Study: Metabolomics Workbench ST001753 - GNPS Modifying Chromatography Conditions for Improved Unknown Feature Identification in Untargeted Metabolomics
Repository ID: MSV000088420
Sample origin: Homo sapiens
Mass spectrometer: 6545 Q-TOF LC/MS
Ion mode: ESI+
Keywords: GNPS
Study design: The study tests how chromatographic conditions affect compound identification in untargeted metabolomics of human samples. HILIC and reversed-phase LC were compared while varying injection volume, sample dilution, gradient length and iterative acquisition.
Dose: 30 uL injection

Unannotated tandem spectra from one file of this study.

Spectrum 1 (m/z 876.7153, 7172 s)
strong (>30%): 876.7109
medium (5-30%): 100.1115
weak (<5%): 123.1159 577.5154 596.4673 574.4825 61.0857 246.2336

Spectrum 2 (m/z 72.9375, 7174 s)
strong (>30%): 55.9347 72.9371
medium (5-30%): 45.0339 45.0457
weak (<5%): 41.0385

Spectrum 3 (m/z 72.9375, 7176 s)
strong (>30%): 55.9347 72.9370
medium (5-30%): 45.0340

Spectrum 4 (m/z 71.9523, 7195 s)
strong (>30%): 71.9519
medium (5-30%): 44.0511 56.0493 42.0348 55.9567 57.0576 55.9329
weak (<5%): 43.0535 55.0188 40.0631 55.0553 44.0801

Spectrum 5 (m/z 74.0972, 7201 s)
strong (>30%): 46.0655 44.0499
medium (5-30%): 74.0965 45.0575

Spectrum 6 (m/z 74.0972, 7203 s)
strong (>30%): 46.0657 44.0501
medium (5-30%): 74.0966 45.0577

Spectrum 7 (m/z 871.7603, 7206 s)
strong (>30%): 574.4904 600.5057 871.7570 573.4871
medium (5-30%): 854.7309 599.5040 575.4957 601.5111
weak (<5%): 572.4750 46.0653 855.7310 263.2367

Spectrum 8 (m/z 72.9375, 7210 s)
strong (>30%): 72.9369 55.9349
medium (5-30%): 45.0340

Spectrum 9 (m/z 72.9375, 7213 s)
strong (>30%): 72.9372 55.9346
medium (5-30%): 41.0397 45.0337
weak (<5%): 44.0132 43.0545

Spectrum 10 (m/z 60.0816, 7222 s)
strong (>30%): 44.0499 45.0581
medium (5-30%): 60.0811

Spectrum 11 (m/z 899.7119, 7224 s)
strong (>30%): 899.7075 46.0657

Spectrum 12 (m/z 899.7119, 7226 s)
strong (>30%): 899.7087 46.0656

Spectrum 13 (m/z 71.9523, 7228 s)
strong (>30%): 71.9520 44.0500
medium (5-30%): 42.0334 55.9572
weak (<5%): 41.0379 57.0577 43.0534 55.9339

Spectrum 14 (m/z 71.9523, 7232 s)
strong (>30%): 71.9518
medium (5-30%): 42.0340 44.0501 57.0444 55.9347
weak (<5%): 55.9577 56.0497 57.0553 40.2084 40.2293 43.9545

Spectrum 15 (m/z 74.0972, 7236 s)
strong (>30%): 46.0656 44.0502
medium (5-30%): 74.0966 45.0576

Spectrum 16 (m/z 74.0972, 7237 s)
strong (>30%): 46.0656
medium (5-30%): 44.0499 74.0969 45.0579

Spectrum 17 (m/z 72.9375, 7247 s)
strong (>30%): 72.9375 55.9347
medium (5-30%): 45.0344 43.0181
weak (<5%): 42.0343 44.0498 41.0390

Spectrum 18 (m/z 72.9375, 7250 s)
strong (>30%): 72.9370 55.9344
medium (5-30%): 45.0335

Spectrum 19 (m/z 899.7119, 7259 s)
strong (>30%): 899.7080 46.0656

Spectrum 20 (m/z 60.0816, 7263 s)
strong (>30%): 44.0499 45.0576
medium (5-30%): 60.0810 43.0179

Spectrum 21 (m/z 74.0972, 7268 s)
strong (>30%): 46.0656 44.0500
medium (5-30%): 74.0966 45.0576

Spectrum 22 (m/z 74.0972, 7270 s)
strong (>30%): 46.0655 44.0501
medium (5-30%): 74.0965 45.0580

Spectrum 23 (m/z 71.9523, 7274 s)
strong (>30%): 71.9519
medium (5-30%): 44.0500 55.9563 56.0492 42.0330 43.0544 55.9337
weak (<5%): 56.9607 70.0628 40.1401 44.5632

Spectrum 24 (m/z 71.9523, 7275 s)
strong (>30%): 71.9516
medium (5-30%): 44.0497 55.9341 57.0567 55.9558
weak (<5%): 43.9527 42.0328 43.0418 55.0530 57.0809

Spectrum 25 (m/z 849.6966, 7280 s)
strong (>30%): 849.6923 46.0657

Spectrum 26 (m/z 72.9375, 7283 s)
strong (>30%): 72.9368 55.9348
medium (5-30%): 45.0342 41.0386

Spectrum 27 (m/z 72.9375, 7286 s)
strong (>30%): 72.9372 55.9347
medium (5-30%): 41.0391 45.0336
weak (<5%): 43.0171 43.0342

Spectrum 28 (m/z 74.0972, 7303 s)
strong (>30%): 46.0657 44.0500
medium (5-30%): 74.0966

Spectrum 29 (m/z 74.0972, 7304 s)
strong (>30%): 46.0657 44.0499
medium (5-30%): 74.0962

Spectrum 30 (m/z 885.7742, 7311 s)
strong (>30%): 885.7681
medium (5-30%): 46.0649 576.4927
weak (<5%): 339.2808 575.4935 784.3471 603.5118 854.7242 867.8133 587.4893 121.0985 574.4777 791.8220 615.4466 562.4875 512.8356 851.6959 625.5126

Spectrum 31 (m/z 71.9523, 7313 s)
strong (>30%): 71.9519
medium (5-30%): 44.0497 55.9339 42.0330

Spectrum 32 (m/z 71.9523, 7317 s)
strong (>30%): 71.9515
medium (5-30%): 42.0339 44.0497 55.9348 57.0586 56.9645
weak (<5%): 52.3111 55.9554 43.0555 69.5921 53.0385

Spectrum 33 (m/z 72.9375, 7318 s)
strong (>30%): 72.9369 55.9344
medium (5-30%): 45.0339 45.0546

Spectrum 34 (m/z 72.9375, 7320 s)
strong (>30%): 55.9346 72.9370 45.0339
medium (5-30%): 43.0190 44.0505

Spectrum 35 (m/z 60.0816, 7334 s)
strong (>30%): 44.0502
medium (5-30%): 45.0576 60.0813
weak (<5%): 43.0289

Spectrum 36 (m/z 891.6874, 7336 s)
strong (>30%): 891.6860
medium (5-30%): 88.1109
weak (<5%): 544.2069 828.4963 317.2096 521.4562 741.6282 684.6541 886.4205 391.2415 631.6272 849.9527

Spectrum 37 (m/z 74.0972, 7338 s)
strong (>30%): 46.0656 44.0502
medium (5-30%): 74.0969
weak (<5%): 45.0577

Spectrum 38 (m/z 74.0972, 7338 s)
strong (>30%): 46.0657 44.0500
medium (5-30%): 74.0964

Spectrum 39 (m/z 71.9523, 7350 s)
strong (>30%): 71.9519 42.0341
medium (5-30%): 56.0499 44.0496 57.0587 41.0387
weak (<5%): 40.2196

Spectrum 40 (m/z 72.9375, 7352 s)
strong (>30%): 55.9346 72.9374
medium (5-30%): 45.0338 46.0653
weak (<5%): 41.0397 45.0154

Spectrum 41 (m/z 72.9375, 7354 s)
strong (>30%): 55.9343 72.9367
medium (5-30%): 45.0338 44.0501 43.0543

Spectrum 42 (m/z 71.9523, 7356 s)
strong (>30%): 71.9519 42.0339 44.0500
medium (5-30%): 55.9565 56.0488 55.9342 55.0196
weak (<5%): 44.3450 40.1280 40.2172 55.0552

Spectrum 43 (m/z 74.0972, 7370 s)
strong (>30%): 46.0657 44.0501
medium (5-30%): 74.0967 45.0581

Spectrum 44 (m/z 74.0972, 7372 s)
strong (>30%): 46.0656 44.0502
medium (5-30%): 74.0964
weak (<5%): 45.0577

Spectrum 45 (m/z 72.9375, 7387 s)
strong (>30%): 72.9370 55.9347
medium (5-30%): 45.0344 43.0179 41.0389
weak (<5%): 44.0494

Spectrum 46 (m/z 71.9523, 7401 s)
strong (>30%): 71.9523
medium (5-30%): 44.0490 56.0257 57.0563
weak (<5%): 55.9334 55.9547 58.2216

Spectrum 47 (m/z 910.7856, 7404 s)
strong (>30%): 910.7826
medium (5-30%): 46.0659
weak (<5%): 599.5016 71.0861 577.5176 892.7594 625.5062 337.2415 175.1508 893.7169 81.0714 526.4564 842.5872 832.5474 894.7104 601.5071 630.5079 627.5441

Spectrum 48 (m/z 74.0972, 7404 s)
strong (>30%): 46.0658 44.0502
medium (5-30%): 74.0964 45.0575

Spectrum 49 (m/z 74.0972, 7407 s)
strong (>30%): 46.0656 44.0499
medium (5-30%): 74.0964
weak (<5%): 45.0578

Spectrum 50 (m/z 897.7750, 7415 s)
strong (>30%): 600.5063 897.7719 599.5025 880.7450
medium (5-30%): 601.5089
weak (<5%): 881.7484 263.2373

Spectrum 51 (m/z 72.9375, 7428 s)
strong (>30%): 55.9347 72.9370
medium (5-30%): 45.0339 44.0499 57.0581
weak (<5%): 41.0382

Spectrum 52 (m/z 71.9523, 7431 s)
strong (>30%): 71.9518
medium (5-30%): 42.0344 70.0639 44.0500 55.9344 56.0489
weak (<5%): 43.0172 55.9568

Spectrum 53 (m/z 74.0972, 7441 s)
strong (>30%): 46.0656 44.0500
medium (5-30%): 74.0969

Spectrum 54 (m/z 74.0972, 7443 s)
strong (>30%): 46.0654 44.0500
medium (5-30%): 74.0969

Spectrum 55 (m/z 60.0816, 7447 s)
strong (>30%): 44.0500
medium (5-30%): 45.0575 60.0811 43.0181
weak (<5%): 42.0346

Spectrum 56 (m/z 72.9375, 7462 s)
strong (>30%): 72.9371 55.9346
medium (5-30%): 45.0338 43.0182
weak (<5%): 44.0496 41.0379

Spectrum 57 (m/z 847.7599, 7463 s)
strong (>30%): 576.5054 548.4738 575.5012 547.4697 847.7558
medium (5-30%): 577.5083 604.5380 550.4934 46.0659 830.7289 549.4762

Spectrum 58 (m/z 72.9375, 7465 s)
strong (>30%): 55.9347 72.9370
medium (5-30%): 45.0334 43.0177

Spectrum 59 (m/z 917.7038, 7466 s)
strong (>30%): 917.6992
weak (<5%): 886.8582 453.0393 761.0217 255.1150 639.4830 885.8907 579.5380

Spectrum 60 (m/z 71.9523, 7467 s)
strong (>30%): 71.9521 44.0498 55.9571
medium (5-30%): 42.0342
weak (<5%): 57.0551 40.0564
